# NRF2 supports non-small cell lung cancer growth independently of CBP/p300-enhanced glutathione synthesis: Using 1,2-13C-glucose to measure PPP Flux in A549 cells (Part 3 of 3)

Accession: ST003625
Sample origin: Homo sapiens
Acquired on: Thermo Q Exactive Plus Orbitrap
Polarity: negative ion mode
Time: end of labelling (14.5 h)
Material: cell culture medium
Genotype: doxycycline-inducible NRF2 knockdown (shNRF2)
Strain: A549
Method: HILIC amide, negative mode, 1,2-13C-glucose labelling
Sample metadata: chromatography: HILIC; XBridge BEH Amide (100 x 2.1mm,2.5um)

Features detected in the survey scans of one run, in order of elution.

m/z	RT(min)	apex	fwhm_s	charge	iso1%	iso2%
295.920	3.44	8.1e4	15	-	-	-
124.000	3.44	4.3e5	15	-	-	-
281.983	3.44	7.7e4	16	-	-	-
123.901	3.44	5.7e5	5	-	-	-
236.953	3.44	5.2e5	47	-	-	-
169.877	3.44	4.0e5	107	-	-	-
432.084	3.44	1.7e5	13	-	-	-
346.552	3.44	7.5e4	6	-	-	-
116.971	3.45	1.3e5	7	-	-	-
148.969	3.45	1.2e5	5	-	-	-
119.016	3.45	1.6e6	4	-	-	-
124.006	3.45	2.7e5	2	-	-	-
217.011	3.45	1.6e5	12	-	-	-
355.978	3.45	1.2e5	11	-	-	-
147.962	3.45	7.5e4	11	-	-	-
125.034	3.45	7.3e4	3	-	-	-
159.938	3.46	1.9e5	49	-	-	-
184.009	3.46	1.8e5	37	-	-	-
292.891	3.46	8.2e4	3	-	-	-
187.097	3.46	2.8e5	3	-	-	-
125.899	3.46	2.1e5	3	-	-	-
217.013	3.46	1.7e5	5	-	-	-
158.988	3.46	1.2e5	8	-	-	-
123.901	3.47	6.3e5	2	-	-	-
234.976	3.47	7.3e4	18	-	-	-
141.010	3.48	1.6e5	7	-	-	-
216.992	3.48	1.0e5	15	-	-	-
143.070	3.48	2.6e5	65	-	-	-
61.019	3.48	2.1e5	1	-	-	-
283.228	3.48	7.2e4	3	-	-	-
347.044	3.49	2.4e5	8	2	39	-
217.105	3.49	9.1e4	15	-	-	-
61.020	3.49	2.0e5	2	-	-	-
124.001	3.50	3.9e5	2	-	-	-
75.007	3.50	3.2e5	47	-	-	-
141.070	3.50	1.8e5	10	-	-	-
60.019	3.50	2.4e5	5	-	-	-
61.032	3.50	7.2e4	30	-	-	-
158.938	3.50	1.1e6	63	-	-	-
374.992	3.50	3.6e5	35	-	-	-
114.018	3.50	1.4e5	29	-	-	-
395.049	3.50	1.0e5	5	-	-	-
89.940	3.50	8.3e4	7	-	-	-
155.070	3.50	8.0e4	29	-	-	-
201.025	3.51	1.3e6	67	-	-	-
218.006	3.51	1.0e6	68	-	-	-
145.041	3.51	7.3e5	2	-	-	-
218.042	3.51	4.8e5	6	-	-	-
203.022	3.51	2.1e5	37	-	-	-
218.999	3.51	1.3e5	46	-	-	-
100.003	3.51	1.3e5	21	-	-	-
95.980	3.51	1.2e5	3	-	-	-
116.042	3.51	1.2e5	7	-	-	-
239.077	3.51	1.1e5	6	-	-	-
224.073	3.51	3.7e5	6	-	-	-
125.899	3.51	2.6e5	4	-	-	-
221.070	3.51	1.3e5	6	-	-	-
244.068	3.51	1.1e5	2	-	-	-
298.142	3.52	1.1e5	5	-	-	-
167.877	3.52	4.8e5	108	-	-	-
181.070	3.52	3.9e5	5	-	-	-
111.019	3.52	1.4e5	15	-	-	-
117.048	3.52	1.2e5	3	-	-	-
244.065	3.53	7.8e4	4	-	-	-
119.016	3.54	1.6e6	5	-	-	-
116.070	3.54	1.2e6	6	-	-	-
242.051	3.54	8.6e5	6	-	-	-
125.899	3.54	2.2e5	2	-	-	-
327.057	3.54	1.4e5	8	-	-	-
249.103	3.54	1.3e5	2	-	-	-
215.032	3.55	6.9e5	7	-	-	-
245.062	3.55	6.3e5	6	-	-	-
115.039	3.55	6.1e5	36	-	-	-
246.062	3.55	2.8e5	6	-	-	-
146.044	3.55	7.5e4	4	-	-	-
95.979	3.55	7.3e4	4	-	-	-
227.068	3.55	3.3e5	4	-	-	-
86.032	3.55	2.2e5	6	-	-	-
164.055	3.55	9.2e4	6	-	-	-
185.118	3.56	1.7e5	72	-	-	-
143.034	3.56	1.6e5	6	-	-	-
72.016	3.56	1.1e5	6	-	-	-
243.055	3.56	1.0e5	3	-	-	-
241.084	3.56	1.7e6	6	1	7	-
101.023	3.56	1.0e6	6	1	13	-
71.013	3.56	8.4e5	6	-	-	-
179.055	3.56	6.8e5	6	1	8	-
123.901	3.56	6.4e5	9	-	-	-
224.068	3.56	3.4e5	6	-	-	-
72.992	3.56	1.9e5	11	-	-	-
161.045	3.56	1.9e5	5	-	-	-
151.051	3.56	1.8e5	5	-	-	-
150.048	3.56	1.7e5	5	-	-	-
97.019	3.56	1.7e5	6	-	-	-
132.037	3.56	1.7e5	6	-	-	-
87.035	3.56	1.4e5	6	-	-	-
255.063	3.56	1.4e5	3	-	-	-
271.095	3.56	1.3e5	7	-	-	-
189.050	3.56	1.3e5	3	-	-	-
62.984	3.56	1.0e5	14	-	-	-
